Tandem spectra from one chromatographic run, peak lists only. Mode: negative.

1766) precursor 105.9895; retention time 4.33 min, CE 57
m/e: 59.996,61.988,102.854,105.989
intensity: 999,29,29,113

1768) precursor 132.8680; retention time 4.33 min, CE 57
m/e: 67.904,76.917,132.868
intensity: 14,14,999

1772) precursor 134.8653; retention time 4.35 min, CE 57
m/e: 104.903,134.865
intensity: 11,999

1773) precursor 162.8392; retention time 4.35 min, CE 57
m/e: 55.985,61.988,102.071,138.856,162.839
intensity: 19,120,21,23,999

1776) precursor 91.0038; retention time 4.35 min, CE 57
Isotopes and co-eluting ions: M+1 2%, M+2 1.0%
m/e: 52.295,57.566,80.618
intensity: 983,968,999

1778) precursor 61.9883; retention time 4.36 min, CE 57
m/e: 61.988
intensity: 999

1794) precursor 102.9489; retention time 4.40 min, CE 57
m/e: 59.014,87.926,89.926
intensity: 999,54,25

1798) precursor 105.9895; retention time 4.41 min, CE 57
m/e: 59.996,65.049,105.989
intensity: 999,27,105

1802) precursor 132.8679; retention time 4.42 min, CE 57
m/e: 67.690,118.430,132.868
intensity: 10,11,999

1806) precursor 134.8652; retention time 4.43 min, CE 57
m/e: 67.034,69.928,134.865
intensity: 8,8,999

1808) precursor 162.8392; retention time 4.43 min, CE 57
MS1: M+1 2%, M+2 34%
m/e: 61.988,66.010,114.142,134.178,162.839
intensity: 146,32,23,24,999

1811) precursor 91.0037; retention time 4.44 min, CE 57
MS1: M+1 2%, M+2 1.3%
m/e: 60.094,66.070,66.278,70.890,79.131
intensity: 941,999,878,889,818

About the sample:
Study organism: Eggerthella lenta
Mass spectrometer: Thermo Q Exactive HF hybrid Orbitrap
Run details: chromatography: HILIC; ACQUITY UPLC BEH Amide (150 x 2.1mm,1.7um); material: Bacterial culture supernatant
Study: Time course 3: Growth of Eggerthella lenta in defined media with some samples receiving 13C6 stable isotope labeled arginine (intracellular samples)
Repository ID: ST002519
